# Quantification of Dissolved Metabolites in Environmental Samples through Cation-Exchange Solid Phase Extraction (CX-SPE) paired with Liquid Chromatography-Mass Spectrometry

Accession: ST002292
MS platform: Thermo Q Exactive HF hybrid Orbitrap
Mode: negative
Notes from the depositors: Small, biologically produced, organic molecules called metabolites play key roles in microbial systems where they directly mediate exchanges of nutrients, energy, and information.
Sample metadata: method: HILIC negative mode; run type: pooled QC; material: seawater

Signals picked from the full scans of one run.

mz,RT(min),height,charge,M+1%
227.023,9.01,6.9e4,-,-
329.125,9.01,6.1e4,-,-
436.114,9.01,5.9e4,-,-
152.883,9.01,5.8e4,-,-
297.154,9.01,5.3e4,-,-
310.130,9.01,5.1e4,-,-
170.832,9.01,4.3e4,-,-
225.026,9.02,2.2e5,-,-
223.029,9.02,1.8e5,-,-
212.928,9.02,1.4e5,-,-
215.056,9.02,1.2e5,-,-
258.921,9.02,1.2e5,-,-
259.936,9.02,1.0e5,-,-
306.013,9.02,9.4e4,-,-
139.014,9.02,7.7e4,-,-
215.093,9.02,7.2e4,-,-
119.946,9.02,7.1e4,-,-
311.912,9.02,6.5e4,-,-
157.907,9.02,6.0e4,-,-
434.118,9.02,6.0e4,-,-
74.939,9.02,5.4e4,-,-
309.019,9.02,4.7e4,-,-
276.932,9.02,4.4e4,-,-
457.146,9.02,4.3e4,-,-
271.062,9.02,4.1e4,-,-
140.071,9.04,2.6e5,-,-
130.995,9.04,1.5e5,-,-
130.956,9.04,1.5e5,-,-
132.029,9.04,1.2e5,-,-
155.910,9.04,7.5e4,-,-
132.953,9.04,7.4e4,-,-
250.050,9.04,6.1e4,-,-
135.894,9.04,5.4e4,-,-
198.060,9.04,4.9e4,-,-
82.960,9.04,4.8e4,-,-
165.992,9.04,4.1e4,-,-
112.998,9.05,1.1e5,-,-
226.010,9.05,9.4e4,-,-
173.828,9.05,7.7e4,-,-
229.072,9.05,7.7e4,-,-
406.903,9.05,4.0e4,-,-
197.807,9.07,1.9e5,-,-
364.890,9.10,9.8e4,-,-
270.899,9.10,4.0e4,-,-
193.050,9.12,5.2e4,-,-
211.074,9.12,5.1e4,-,-
125.899,9.13,7.0e4,-,-
381.204,9.15,4.9e4,-,-
122.071,9.16,4.5e4,-,-
189.041,9.16,4.3e4,-,-
115.029,9.16,4.0e4,-,-
255.100,9.16,3.9e4,-,-
69.008,9.18,8.3e4,-,-
79.029,9.18,4.6e4,-,-
115.014,9.18,4.0e4,-,-
132.019,9.18,4.0e4,-,-
377.143,9.19,2.3e5,1,15
355.098,9.19,8.2e4,-,-
167.053,9.21,1.3e5,-,-
136.991,9.22,5.3e4,-,-
250.037,9.24,1.6e5,-,-
313.931,9.24,9.4e4,-,-
122.035,9.26,3.2e5,-,-
147.067,9.26,3.0e5,-,-
175.062,9.26,2.4e5,-,-
66.009,9.26,2.4e5,-,-
146.965,9.26,2.2e5,-,-
146.071,9.26,1.9e5,-,-
90.009,9.26,1.8e5,-,-
172.062,9.26,1.7e5,-,-
108.019,9.26,1.7e5,-,-
198.078,9.26,1.6e5,-,-
108.056,9.26,1.4e5,-,-
179.057,9.26,1.4e5,-,-
135.067,9.26,1.4e5,-,-
160.062,9.26,1.2e5,-,-
216.089,9.26,1.2e5,-,-
135.055,9.26,1.2e5,-,-
185.083,9.26,1.1e5,-,-
174.078,9.26,8.9e4,-,-
241.085,9.26,8.2e4,-,-
158.071,9.26,7.7e4,-,-
104.024,9.26,6.7e4,-,-
94.040,9.26,6.0e4,-,-
178.073,9.26,5.9e4,-,-
110.071,9.26,5.5e4,-,-
117.045,9.26,5.3e4,-,-
176.046,9.26,5.1e4,-,-
366.035,9.26,4.6e4,-,-
220.084,9.26,4.4e4,-,-
135.019,9.26,4.1e4,-,-
78.966,9.27,2.8e5,-,-
95.024,9.27,2.5e5,-,-
114.055,9.27,1.7e5,-,-
134.071,9.27,1.3e5,-,-
191.093,9.27,8.1e4,-,-
98.035,9.27,7.0e4,-,-
94.004,9.27,7.0e4,-,-
92.032,9.27,5.2e4,-,-
109.051,9.27,4.0e4,-,-
116.927,9.30,8.6e4,-,-
121.099,9.30,8.1e4,-,-
94.962,9.30,5.5e4,-,-
61.027,9.32,8.0e4,-,-
172.970,9.32,5.4e4,-,-
164.035,9.33,3.9e4,-,-
102.055,9.35,1.3e5,-,-
199.007,9.35,5.4e4,-,-
182.013,9.35,4.1e4,-,-
122.035,9.37,1.9e5,-,-
243.171,9.37,4.3e4,-,-
179.034,9.38,2.6e5,-,-
135.044,9.38,1.0e5,-,-
138.981,9.38,6.1e4,-,-
270.996,9.38,4.3e4,-,-
92.927,9.38,4.0e4,-,-
118.014,9.41,6.4e4,-,-
216.992,9.41,5.6e4,-,-
282.085,9.43,2.8e5,1,11
76.987,9.43,6.1e4,-,-
76.003,9.43,5.3e4,-,-
184.001,9.43,4.9e4,-,-
383.115,9.44,1.7e5,1,19
212.236,9.44,3.9e4,-,-
77.968,9.46,3.2e5,-,-
61.017,9.46,2.1e5,-,-
122.035,9.46,2.0e5,-,-
219.088,9.46,5.2e4,-,-
193.050,9.46,4.0e4,-,-
272.019,9.47,1.2e5,-,-
99.044,9.47,5.8e4,-,-
143.034,9.49,1.9e5,-,-
63.991,9.49,5.1e4,-,-
167.053,9.51,1.1e5,-,-
328.925,9.51,5.8e4,-,-
370.869,9.51,5.7e4,-,-
537.213,9.51,4.8e4,-,-
258.921,9.51,4.5e4,-,-
212.134,9.52,5.3e4,-,-
205.073,9.54,4.4e4,-,-
112.014,9.55,4.3e4,-,-
227.042,9.58,6.2e4,-,-
229.029,9.58,5.5e4,-,-
122.035,9.62,2.3e5,-,-
61.002,9.62,2.0e5,-,-
156.056,9.62,1.0e5,-,-
177.991,9.62,6.8e4,-,-
139.937,9.62,6.5e4,-,-
229.084,9.62,4.7e4,-,-
239.115,9.65,2.5e5,-,-
114.935,9.66,1.9e5,-,-
61.027,9.68,7.8e4,-,-
61.004,9.68,4.7e4,-,-
92.049,9.70,1.8e5,-,-
167.053,9.70,1.2e5,-,-
101.060,9.70,1.2e5,-,-
212.131,9.70,7.8e4,-,-
560.876,9.70,4.7e4,-,-
61.005,9.70,4.3e4,-,-
122.035,9.71,3.0e5,-,-
66.009,9.71,2.6e5,-,-
108.019,9.71,1.7e5,-,-
162.078,9.71,1.3e5,-,-
148.112,9.71,6.7e4,-,-
94.040,9.71,6.4e4,-,-
127.025,9.71,6.3e4,-,-
104.024,9.71,6.0e4,-,-
93.018,9.71,5.1e4,-,-
159.030,9.71,4.9e4,-,-
201.089,9.71,4.7e4,-,-
176.057,9.71,4.5e4,-,-
148.062,9.71,4.3e4,-,-
84.044,9.71,4.3e4,-,-
135.019,9.71,4.2e4,-,-
181.059,9.71,3.9e4,-,-
149.082,9.73,4.3e4,-,-
473.283,9.73,4.0e4,-,-
118.050,9.74,2.2e5,-,-
61.017,9.74,2.1e5,-,-
94.997,9.74,5.3e4,-,-
68.024,9.74,4.4e4,-,-
170.046,9.74,4.3e4,-,-
184.991,9.76,4.8e4,-,-
61.027,9.77,7.4e4,-,-
205.997,9.77,5.9e4,-,-
139.975,9.77,4.0e4,-,-
173.082,9.79,2.3e5,-,-
61.116,9.79,1.6e5,-,-
141.000,9.79,1.4e5,-,-
339.121,9.79,6.0e4,-,-
258.921,9.79,4.1e4,-,-
91.021,9.80,1.0e5,-,-
199.073,9.80,5.3e4,-,-
143.070,9.80,4.6e4,-,-
213.010,9.83,5.4e4,-,-
283.079,9.83,4.6e4,-,-
258.057,9.83,4.3e4,-,-
210.004,9.85,1.8e5,-,-
166.014,9.85,9.3e4,-,-
94.004,9.85,5.1e4,-,-
